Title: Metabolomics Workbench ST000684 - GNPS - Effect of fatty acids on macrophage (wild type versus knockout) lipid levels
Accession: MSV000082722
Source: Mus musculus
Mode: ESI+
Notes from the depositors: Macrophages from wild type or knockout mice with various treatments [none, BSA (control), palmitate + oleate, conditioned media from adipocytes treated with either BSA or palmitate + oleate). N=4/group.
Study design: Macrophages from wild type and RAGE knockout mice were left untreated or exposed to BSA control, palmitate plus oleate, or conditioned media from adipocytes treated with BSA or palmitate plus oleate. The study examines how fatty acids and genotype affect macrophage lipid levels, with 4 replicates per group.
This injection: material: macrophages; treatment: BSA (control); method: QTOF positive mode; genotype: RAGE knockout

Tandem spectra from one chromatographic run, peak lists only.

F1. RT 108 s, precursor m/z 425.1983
MAJOR (20-100%)	408.3409, 425.1995
MINOR (0-20%)	59.0645, 133.0855, 134.0899, 155.0102, 177.1184, 239.1495, 240.1549, 365.1814, 393.2569, 407.3332, 408.2636, 408.3001

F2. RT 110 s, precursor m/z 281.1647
MAJOR (20-100%)	149.0231, 150.0264, 151.0284, 207.0908, 281.1651
MINOR (0-20%)	93.0330, 121.0270, 122.0320, 123.0327, 127.0854, 205.0842, 206.0894, 239.1503

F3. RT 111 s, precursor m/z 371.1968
MAJOR (20-100%)	59.0627, 371.1994
MINOR (0-20%)	123.1151, 129.0571, 137.1404, 147.0632, 268.8971, 268.9758, 319.2983, 336.3094, 353.2986, 353.3087, 354.2997, 354.3307

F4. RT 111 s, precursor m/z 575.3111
MAJOR (20-100%)	149.0228, 205.0859, 279.1598, 280.1615, 575.3163
MINOR (0-20%)	59.0623, 150.0257, 206.0906, 297.1906, 297.2468, 335.1368, 455.2819, 517.3757, 532.3433

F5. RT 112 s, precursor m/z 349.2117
MAJOR (20-100%)	349.2130
MINOR (0-20%)	59.0653, 71.0618, 120.0887, 149.0175, 177.1082, 254.9098, 265.1627, 296.9012, 307.1887, 314.9220, 331.2706, 332.2720, 332.2902

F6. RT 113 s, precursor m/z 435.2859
MAJOR (20-100%)	435.2899
MINOR (0-20%)	59.0622, 123.1149, 157.0845, 296.2548, 352.1932, 354.3380, 362.3083, 375.0171, 383.3315, 400.3210, 400.3347, 417.3527, 418.3361

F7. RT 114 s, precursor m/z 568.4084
MAJOR (20-100%)	510.3557
MINOR (0-20%)	184.0724, 492.3421, 568.4075

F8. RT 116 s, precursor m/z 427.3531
MAJOR (20-100%)	59.0643, 293.1835, 307.2079, 334.0886, 369.2173, 392.3379, 410.3652, 410.4084, 427.3570
MINOR (0-20%)	105.0261, 367.2107, 367.2260, 367.3693, 395.3322

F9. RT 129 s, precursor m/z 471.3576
MAJOR (20-100%)	471.3562
MINOR (0-20%)	59.0626, 113.0592, 301.1371, 310.1716, 351.1934, 351.2088, 370.1856, 411.1803, 411.2413, 427.2833, 430.2564, 453.2982, 454.3734

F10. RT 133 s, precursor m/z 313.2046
MAJOR (20-100%)	91.0552, 149.0225, 205.0831, 295.1947
MINOR (0-20%)	121.0294, 137.0646, 239.0711, 281.2464, 295.2581

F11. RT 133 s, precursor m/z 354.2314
MAJOR (20-100%)	295.1951, 354.2327
MINOR (0-20%)	60.0613, 175.1163, 296.1991, 313.1693, 319.2842, 336.2908, 336.3313, 337.2690, 337.3035

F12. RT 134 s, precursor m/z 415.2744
MAJOR (20-100%)	295.1954, 355.2153
MINOR (0-20%)	397.3132

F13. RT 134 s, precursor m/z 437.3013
MAJOR (20-100%)	295.1953, 377.1971, 437.3027
MINOR (0-20%)	261.0425, 294.2709, 336.2215, 355.2186, 377.1253, 396.2305, 396.2519, 419.3494

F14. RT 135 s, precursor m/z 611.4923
MAJOR (20-100%)	295.1945, 551.4343
MINOR (0-20%)	355.2154, 524.3759

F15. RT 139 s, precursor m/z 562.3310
MAJOR (20-100%)	562.3273
MINOR (0-20%)	104.1078, 173.0796, 183.0965, 205.0919, 284.1698, 301.1446, 390.2809, 399.2629, 399.3321, 503.2536, 504.3826, 506.2874, 545.3720

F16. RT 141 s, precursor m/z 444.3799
MAJOR (20-100%)	59.0624, 444.3804
MINOR (0-20%)	185.1139, 363.2901, 377.3024, 386.3182, 391.3563, 395.3223, 409.3328, 409.3724, 427.3159, 427.3372, 427.3835, 427.4026

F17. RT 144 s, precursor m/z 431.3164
MAJOR (20-100%)	311.2934, 312.2974, 431.3156
MINOR (0-20%)	59.0621, 153.0640, 349.2850, 350.2759, 367.2955, 371.2207, 377.2827, 395.2975, 396.3088, 413.3048, 414.3188

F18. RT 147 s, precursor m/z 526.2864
MAJOR (20-100%)	465.2384, 526.2874
MINOR (0-20%)	167.9797, 184.0728, 185.0761, 341.3069, 403.2119, 483.2481, 508.3706, 509.4048

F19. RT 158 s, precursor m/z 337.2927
MAJOR (20-100%)	59.0628, 337.2916
MINOR (0-20%)	279.0945

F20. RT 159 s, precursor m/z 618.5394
MAJOR (20-100%)	383.3324, 418.3668
MINOR (0-20%)	161.1339, 184.0713, 355.3343, 365.3203, 366.3210, 384.3335, 401.3431, 419.3735, 455.3502, 477.3603, 583.4133, 618.5341

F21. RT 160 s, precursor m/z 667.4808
MAJOR (20-100%)	552.5063
MINOR (0-20%)	337.2932, 650.4803, 658.9647

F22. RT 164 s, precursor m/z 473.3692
MAJOR (20-100%)	473.3633
MINOR (0-20%)	59.0632, 88.1136, 293.2387, 301.1388, 353.2392, 396.2951, 399.2043, 400.3219, 413.2124, 413.2664, 413.3098, 430.3029, 438.3620

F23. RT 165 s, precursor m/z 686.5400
MAJOR (20-100%)	686.5399
MINOR (0-20%)	133.0874, 149.0228, 177.1102, 205.0841, 250.1726, 279.1586, 299.2884, 343.3182, 391.2856, 408.3094, 669.3059, 669.3295, 669.5167

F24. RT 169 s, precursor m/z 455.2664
MAJOR (20-100%)	59.0630, 321.2111, 455.2701
MINOR (0-20%)	301.1391, 322.2113, 335.2212, 379.3120, 395.2383, 395.2591, 395.2895, 414.2627, 414.2792, 414.2879, 437.3706

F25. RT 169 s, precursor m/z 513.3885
MAJOR (20-100%)	513.3925
MINOR (0-20%)	59.0624, 89.0603, 133.0859, 177.1107, 313.3123, 327.2047, 328.2039, 379.1634, 384.2329, 453.2839, 496.3894, 504.8749, 505.3773

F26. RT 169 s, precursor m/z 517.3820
MAJOR (20-100%)	378.3246, 423.4275, 517.3809
MINOR (0-20%)	59.0626, 123.1142, 259.1633, 378.8150, 397.2652, 423.4520, 435.3716, 454.4057, 457.2854, 457.3376, 500.3883

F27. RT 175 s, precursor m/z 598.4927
MAJOR (20-100%)	581.4686, 598.4880
MINOR (0-20%)	89.0600, 117.0870, 133.0827, 149.0257, 177.1178, 299.2950, 303.2866, 343.3112, 371.2286, 449.4020, 478.3572, 563.3876

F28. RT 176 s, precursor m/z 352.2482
MAJOR (20-100%)	74.0978, 352.2521
MINOR (0-20%)	59.0648, 127.0892, 197.1251, 265.1613, 268.1311, 269.1599, 279.0850, 310.1755, 310.1909, 317.2702, 335.2876, 335.3017

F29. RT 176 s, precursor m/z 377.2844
MAJOR (20-100%)	173.0964, 377.2859
MINOR (0-20%)	171.0798, 199.1095, 213.1249, 225.1301, 239.1435, 256.9648, 261.0424, 265.1593, 293.1868, 321.2198, 342.3123, 362.2598

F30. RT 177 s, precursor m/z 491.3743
MAJOR (20-100%)	362.1903, 418.2498, 474.3152, 491.3759
MINOR (0-20%)	89.0617, 133.0884, 250.0684, 306.1235, 323.1026, 379.1628, 435.2346, 456.3492, 482.8630, 483.3593

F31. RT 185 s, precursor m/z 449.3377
MAJOR (20-100%)	59.0628, 367.2805, 449.3376
MINOR (0-20%)	88.1128, 104.9926, 315.2270, 315.2460, 375.2439, 389.2605, 431.3732, 432.2812

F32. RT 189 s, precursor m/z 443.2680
MAJOR (20-100%)	309.2107, 323.2253, 383.2476, 425.3739, 443.2645
MINOR (0-20%)	123.1166, 256.2625, 322.3103, 324.2315

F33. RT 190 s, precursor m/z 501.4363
MAJOR (20-100%)	501.4373
MINOR (0-20%)	59.0617, 309.2121, 323.2264, 367.1646, 381.2633, 381.2936, 383.2395, 441.2173, 441.2909, 441.3221, 443.2623, 443.2825, 466.3893

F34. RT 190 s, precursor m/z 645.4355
MAJOR (20-100%)	301.1411, 645.4366
MINOR (0-20%)	301.0721, 367.2807, 585.3810

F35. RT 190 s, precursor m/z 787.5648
MAJOR (20-100%)	443.2681, 727.5385, 787.5539
MINOR (0-20%)	184.0701, 309.2094, 383.2466, 401.2586, 503.1978, 635.4933, 646.4788, 653.4909, 653.5250, 667.5006, 667.5284

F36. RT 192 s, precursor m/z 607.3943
MAJOR (20-100%)	301.1407, 323.2246, 329.2411, 607.3957
MINOR (0-20%)	547.2476, 549.3098, 549.3608, 549.4672

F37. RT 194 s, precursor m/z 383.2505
MAJOR (20-100%)	323.2258, 383.2528
MINOR (0-20%)	301.1403, 365.3185

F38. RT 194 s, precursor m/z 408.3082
MAJOR (20-100%)	149.0229, 221.1746, 250.1782, 266.1737, 391.2837, 408.3067
MINOR (0-20%)	81.0198, 167.0347, 206.1516, 220.1634, 261.1473, 279.1581, 307.2458, 362.3084

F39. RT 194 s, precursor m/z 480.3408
MAJOR (20-100%)	338.1998, 439.3154, 480.3421
MINOR (0-20%)	167.9937, 308.3288, 326.3525, 379.2292, 406.3067, 420.2118, 420.2427, 445.3846, 462.2448, 462.3359, 463.3959

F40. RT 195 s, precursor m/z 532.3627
MAJOR (20-100%)	497.3724, 532.3692
MINOR (0-20%)	59.0615, 254.1576, 309.2161, 405.3329, 472.2436, 488.2699, 489.2871, 497.2570, 497.3217, 497.4129, 514.4252, 530.6696

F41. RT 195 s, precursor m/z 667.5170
MAJOR (20-100%)	323.2239, 552.5038, 607.4974, 667.5152
MINOR (0-20%)	309.2120, 323.3099, 351.3103, 371.3089, 372.3160, 383.2493, 389.3441, 413.2811, 609.4165, 649.4247

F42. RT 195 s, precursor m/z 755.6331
MAJOR (20-100%)	411.3106, 439.3166, 695.4930, 755.6364
MINOR (0-20%)	184.0755, 329.2356, 365.1401, 411.2433, 411.2914, 449.3561, 697.4623, 720.5235, 737.4814, 738.5602

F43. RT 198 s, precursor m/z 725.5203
MAJOR (20-100%)	725.5208
MINOR (0-20%)	89.0604, 133.0858, 177.1113, 221.1369, 335.1255, 341.3470, 391.2872, 392.2964, 409.2999, 413.2661, 447.3814, 717.0063, 717.5032

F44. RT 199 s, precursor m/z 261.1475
MAJOR (20-100%)	98.9753, 99.9791, 140.0017, 141.0071, 158.9963, 159.0273, 220.1028, 226.1796
MINOR (0-20%)	160.0107, 178.1037, 200.0227, 201.0697, 202.1258, 226.1131

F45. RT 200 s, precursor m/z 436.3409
MAJOR (20-100%)	149.0231, 391.2850, 436.3416
MINOR (0-20%)	167.0347, 195.1157, 261.1495, 279.1581, 377.1314, 383.3331, 395.0927, 401.3397, 418.3690, 419.3477, 419.3802

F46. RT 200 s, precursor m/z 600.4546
MAJOR (20-100%)	453.3590, 600.4526
MINOR (0-20%)	113.0559, 133.0847, 177.1105, 284.1671, 327.1753, 327.1935, 411.3114, 415.2551, 425.3270, 453.3940, 515.4396, 541.3263

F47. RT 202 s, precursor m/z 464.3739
MAJOR (20-100%)	74.0976, 423.3198, 464.3702
MINOR (0-20%)	88.1133, 171.1383, 207.0298, 297.2811, 341.0173, 381.2302, 404.2502, 429.0748, 429.3548, 447.1145, 447.3745

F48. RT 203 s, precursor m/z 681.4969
MAJOR (20-100%)	681.4914
MINOR (0-20%)	89.0597, 133.0852, 177.1101, 221.1358, 365.2998, 385.3698, 561.3442, 566.5067, 566.5502, 621.2472, 672.9813, 673.4868, 679.3036

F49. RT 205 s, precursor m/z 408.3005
MAJOR (20-100%)	149.0226, 391.2844
MINOR (0-20%)	71.0874, 113.1317, 167.0333, 195.1201, 250.1781, 261.1484, 279.1584, 408.2991

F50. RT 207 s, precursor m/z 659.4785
MAJOR (20-100%)	659.4791
MINOR (0-20%)	89.0602, 133.0856, 177.1120, 221.1387, 265.1614, 301.1405, 341.3419, 385.3705, 524.8307, 624.4621, 650.9700, 651.4700, 657.3791

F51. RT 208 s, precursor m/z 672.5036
MAJOR (20-100%)	184.0716, 227.1269, 381.2258, 393.2992, 394.2997, 399.2373, 467.3750, 483.3702, 637.4696, 655.4791
MINOR (0-20%)	531.4030, 552.5060, 574.4866, 654.4147

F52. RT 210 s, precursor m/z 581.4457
MAJOR (20-100%)	301.1421, 302.1429, 303.1458, 581.4540
MINOR (0-20%)	59.0636, 132.1414, 521.2621, 521.3459, 546.3602

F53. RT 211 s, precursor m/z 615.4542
MAJOR (20-100%)	615.4553
MINOR (0-20%)	89.0612, 117.0892, 133.0852, 177.1123, 199.1242, 221.1374, 309.1941, 341.3359, 353.2246, 481.3021, 598.4279, 606.9429, 607.4456

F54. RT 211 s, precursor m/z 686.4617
MAJOR (20-100%)	149.0230, 279.1584, 391.2842
MINOR (0-20%)	113.1324, 167.0348, 205.0869, 261.1501, 408.3120, 545.4240, 651.4910

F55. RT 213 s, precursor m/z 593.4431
MAJOR (20-100%)	593.4410
MINOR (0-20%)	89.0597, 133.0853, 177.1106, 221.1365, 265.1631, 309.1887, 341.3410, 385.3624, 450.2734, 458.7875, 584.9265, 585.4274, 591.3562

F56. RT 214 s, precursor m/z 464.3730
MAJOR (20-100%)	74.0977, 464.3704
MINOR (0-20%)	88.1123, 171.1407, 207.0322, 223.0666, 341.0139, 381.2282, 423.3314, 429.0738, 429.0972, 447.0987, 447.2958, 447.3265

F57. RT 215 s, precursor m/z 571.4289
MAJOR (20-100%)	562.9152, 571.4291
MINOR (0-20%)	89.0598, 133.0859, 177.1102, 221.1361, 265.1628, 309.1942, 385.3647, 413.2592, 428.2507, 436.7844, 554.4011, 563.4113

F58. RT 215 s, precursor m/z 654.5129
MAJOR (20-100%)	311.2948, 654.5138
MINOR (0-20%)	279.1578, 376.3483, 414.2590, 443.3777, 513.3925, 525.1820, 581.2280, 581.2448, 581.2693, 637.2850, 637.3115, 637.4909

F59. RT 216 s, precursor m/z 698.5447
MAJOR (20-100%)	227.1320, 311.2940, 399.2346, 493.3916, 509.3805, 509.4159, 557.4297, 638.2958, 663.4644, 663.4901, 663.5167, 681.5021, 681.5247
MINOR (0-20%)	680.4442

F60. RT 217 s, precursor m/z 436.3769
MAJOR (20-100%)	149.0225, 383.3309, 391.2834, 401.3407, 419.3707
MINOR (0-20%)	89.0597, 133.0875, 167.0331, 195.1250, 261.0428, 261.1479, 279.1580, 365.3186, 377.1260
